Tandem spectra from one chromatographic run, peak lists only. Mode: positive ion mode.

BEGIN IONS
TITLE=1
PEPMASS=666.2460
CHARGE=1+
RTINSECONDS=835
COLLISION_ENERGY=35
255.164 3
285.061 16
306.950 10
309.156 3
325.023 11
326.980 11
342.873 5
364.157 3
364.861 23
365.864 4
438.991 3
441.047 4
456.890 11
458.105 4
458.795 43
474.779 8
496.481 11
498.571 3
516.583 35
629.755 3
630.915 15
648.175 19
648.837 100
END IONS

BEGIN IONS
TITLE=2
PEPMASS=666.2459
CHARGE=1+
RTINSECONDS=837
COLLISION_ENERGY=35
284.991 21
306.812 8
325.042 10
326.805 10
343.026 5
364.849 24
456.933 11
458.722 46
496.590 10
498.295 3
515.924 6
516.660 34
630.945 16
648.676 100
END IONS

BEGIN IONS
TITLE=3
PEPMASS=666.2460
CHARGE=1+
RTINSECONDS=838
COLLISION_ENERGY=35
284.878 24
307.089 7
325.118 12
326.992 10
342.826 7
364.802 21
441.182 4
456.996 14
458.744 50
474.870 7
496.510 12
498.183 4
516.039 8
516.709 33
630.854 18
648.111 13
648.723 100
END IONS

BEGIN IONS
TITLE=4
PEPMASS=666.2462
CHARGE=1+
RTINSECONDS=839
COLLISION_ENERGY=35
284.991 19
306.883 6
325.060 9
326.763 11
342.998 6
364.844 18
456.961 13
458.832 43
474.783 9
496.531 8
498.980 3
516.600 36
631.065 14
648.728 100
END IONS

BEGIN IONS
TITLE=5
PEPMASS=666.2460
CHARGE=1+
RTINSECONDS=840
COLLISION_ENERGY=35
284.979 17
307.031 5
325.215 6
326.914 10
342.758 5
364.826 17
456.891 10
458.766 39
474.869 8
496.520 7
515.813 3
516.729 28
630.971 13
648.635 100
END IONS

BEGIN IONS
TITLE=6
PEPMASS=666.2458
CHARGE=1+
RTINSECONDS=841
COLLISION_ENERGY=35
284.991 21
306.891 9
324.978 11
326.980 9
342.841 6
364.781 18
456.968 11
458.776 41
474.812 8
496.567 7
516.044 6
516.712 31
630.872 14
648.703 100
END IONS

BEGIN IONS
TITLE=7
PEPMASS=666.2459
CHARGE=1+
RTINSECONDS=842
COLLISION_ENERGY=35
284.903 19
306.857 9
325.028 11
326.989 9
342.893 4
364.870 14
456.860 12
458.410 14
459.015 30
474.823 8
495.862 4
516.052 5
516.720 31
631.099 13
648.640 100
END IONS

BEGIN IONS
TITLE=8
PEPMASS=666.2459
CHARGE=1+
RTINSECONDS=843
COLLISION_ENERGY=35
285.020 21
306.919 9
325.146 11
326.822 13
342.875 7
364.875 17
456.879 13
458.728 50
474.390 3
475.007 6
496.400 11
516.718 39
630.967 14
648.200 19
648.856 100
END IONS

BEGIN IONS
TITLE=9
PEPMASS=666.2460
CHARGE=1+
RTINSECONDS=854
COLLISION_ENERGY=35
265.035 5
284.934 15
306.885 13
325.007 8
326.847 7
342.951 4
364.792 22
365.820 11
438.774 3
441.074 4
456.973 11
458.799 37
496.042 6
496.972 10
497.804 3
516.023 5
516.775 27
628.497 3
629.454 7
630.930 15
648.696 100
END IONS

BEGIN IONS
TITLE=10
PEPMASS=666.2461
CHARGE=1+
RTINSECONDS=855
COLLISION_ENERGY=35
211.099 4
255.081 4
264.835 9
265.861 5
284.873 17
306.867 14
324.856 9
326.967 7
342.918 5
364.711 43
365.734 17
438.692 11
439.734 8
440.869 5
454.819 6
456.929 11
458.719 46
460.419 6
474.886 5
496.385 18
497.459 12
516.608 38
628.593 11
629.596 5
630.246 4
631.003 15
648.055 18
648.723 100
END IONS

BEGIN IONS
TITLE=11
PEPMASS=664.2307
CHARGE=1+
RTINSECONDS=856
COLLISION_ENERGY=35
211.110 13
228.772 10
246.850 4
255.071 17
264.975 32
269.092 5
270.848 5
273.138 13
286.912 4
306.932 35
314.712 7
322.853 11
364.734 100
413.133 4
421.119 8
436.654 5
437.811 4
438.757 30
454.827 21
478.292 6
495.657 8
496.554 39
514.030 4
592.169 5
592.942 7
611.052 6
627.755 5
628.554 33
END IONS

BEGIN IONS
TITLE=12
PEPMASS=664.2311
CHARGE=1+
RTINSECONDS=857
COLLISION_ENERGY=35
211.166 17
229.109 10
255.106 20
264.936 30
269.038 5
270.797 4
273.096 14
287.029 9
304.831 4
306.806 40
314.681 7
322.823 14
324.815 4
364.762 100
402.870 9
418.934 4
421.139 7
437.085 4
438.261 9
438.873 28
454.188 4
454.801 15
460.705 9
495.802 7
592.854 6
610.773 5
628.060 9
628.686 26
END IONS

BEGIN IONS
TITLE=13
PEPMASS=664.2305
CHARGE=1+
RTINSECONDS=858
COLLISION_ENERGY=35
211.095 14
229.047 10
246.840 4
254.992 16
264.964 28
273.090 12
286.977 8
307.026 30
322.829 17
324.710 6
347.194 6
364.311 15
364.919 100
402.481 8
421.193 5
436.775 8
437.925 7
438.793 48
454.734 23
460.524 15
478.388 5
495.261 5
496.511 44
514.327 5
592.506 9
610.694 7
627.623 4
628.638 39
END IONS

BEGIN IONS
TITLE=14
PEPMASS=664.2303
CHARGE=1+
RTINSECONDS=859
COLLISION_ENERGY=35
211.019 11
229.147 9
254.984 13
264.953 28
268.908 4
271.051 3
273.196 10
286.966 8
306.879 29
322.843 12
324.815 4
346.954 4
364.787 100
402.814 11
418.972 6
421.017 5
437.101 7
454.712 21
456.656 3
478.774 5
495.973 6
496.604 28
574.823 4
592.932 7
628.492 31
END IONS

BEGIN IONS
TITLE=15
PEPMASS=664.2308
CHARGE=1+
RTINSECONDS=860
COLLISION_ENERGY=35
211.071 16
229.122 11
246.937 4
255.159 19
264.958 31
270.938 5
273.173 11
287.009 7
288.893 4
306.951 39
314.699 5
322.917 16
324.767 5
347.099 5
364.767 100
402.652 9
421.338 5
436.937 7
438.078 5
438.805 31
454.762 21
460.747 13
496.420 38
574.761 5
592.223 6
593.049 4
610.509 5
628.549 28
END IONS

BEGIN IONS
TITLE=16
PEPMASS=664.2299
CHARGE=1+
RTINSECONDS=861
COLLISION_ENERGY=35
211.000 15
228.784 9
255.074 16
264.809 31
269.182 3
270.998 4
273.138 11
286.989 7
306.880 41
314.852 7
322.705 15
364.703 100
402.385 6
403.021 5
404.865 3
418.297 3
421.131 7
436.743 8
438.246 13
438.861 32
454.652 15
460.736 12
496.509 38
514.569 4
592.959 8
610.556 3
627.984 10
628.799 23
END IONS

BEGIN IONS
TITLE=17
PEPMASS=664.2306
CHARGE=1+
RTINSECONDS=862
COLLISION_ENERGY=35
211.034 15
229.075 8
255.128 11
264.993 31
272.990 10
286.824 7
306.845 31
322.955 12
324.731 4
364.737 100
402.892 6
420.511 4
421.137 9
438.173 8
438.869 21
459.968 4
495.886 5
496.596 27
592.929 3
627.655 3
628.538 24
END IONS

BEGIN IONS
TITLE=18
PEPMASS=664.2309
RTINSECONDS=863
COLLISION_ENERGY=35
211.127 16
228.906 12
247.060 3
255.138 17
265.031 36
268.906 5
273.176 15
286.762 7
304.957 4
306.911 28
322.924 17
324.693 6
364.286 22
364.920 100
402.940 9
421.174 6
438.022 13
438.711 31
446.470 4
454.264 4
454.936 11
460.552 14
478.487 5
495.815 10
496.594 29
513.790 4
592.725 7
628.516 43
END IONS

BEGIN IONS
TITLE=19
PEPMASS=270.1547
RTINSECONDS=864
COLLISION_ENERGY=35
233.755 3
252.863 100
END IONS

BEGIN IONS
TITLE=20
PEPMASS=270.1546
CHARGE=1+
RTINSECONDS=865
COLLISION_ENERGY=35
252.911 100
END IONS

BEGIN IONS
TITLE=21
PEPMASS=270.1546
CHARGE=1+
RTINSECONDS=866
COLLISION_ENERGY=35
252.843 100
END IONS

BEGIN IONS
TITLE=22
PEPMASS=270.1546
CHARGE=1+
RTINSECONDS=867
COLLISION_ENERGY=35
252.896 100
END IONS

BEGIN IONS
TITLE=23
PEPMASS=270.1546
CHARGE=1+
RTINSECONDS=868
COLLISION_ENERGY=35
252.877 100
END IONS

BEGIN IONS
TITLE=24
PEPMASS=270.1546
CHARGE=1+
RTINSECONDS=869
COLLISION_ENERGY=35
252.970 100
END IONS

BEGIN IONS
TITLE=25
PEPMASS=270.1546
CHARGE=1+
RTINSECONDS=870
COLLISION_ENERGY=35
252.889 100
END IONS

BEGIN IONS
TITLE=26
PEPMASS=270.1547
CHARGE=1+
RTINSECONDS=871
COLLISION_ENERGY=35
252.890 100
END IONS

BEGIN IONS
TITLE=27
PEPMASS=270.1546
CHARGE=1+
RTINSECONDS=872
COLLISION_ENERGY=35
252.836 100
END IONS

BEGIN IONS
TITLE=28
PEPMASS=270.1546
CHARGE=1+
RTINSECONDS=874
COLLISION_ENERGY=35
252.893 100
END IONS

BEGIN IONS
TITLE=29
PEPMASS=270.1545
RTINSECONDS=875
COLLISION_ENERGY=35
252.852 100
END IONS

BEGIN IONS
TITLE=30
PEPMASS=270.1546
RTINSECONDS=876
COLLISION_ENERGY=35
252.864 100
END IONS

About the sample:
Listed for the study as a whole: Lotus japonicus, blank sample
MS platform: LTQ-FT (Thermo Fisher Scientific)
This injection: ecotype: MG-20; tissue: flower; organism: Lotus japonicus
Data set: Lotus japonicus flower metabolite analysis
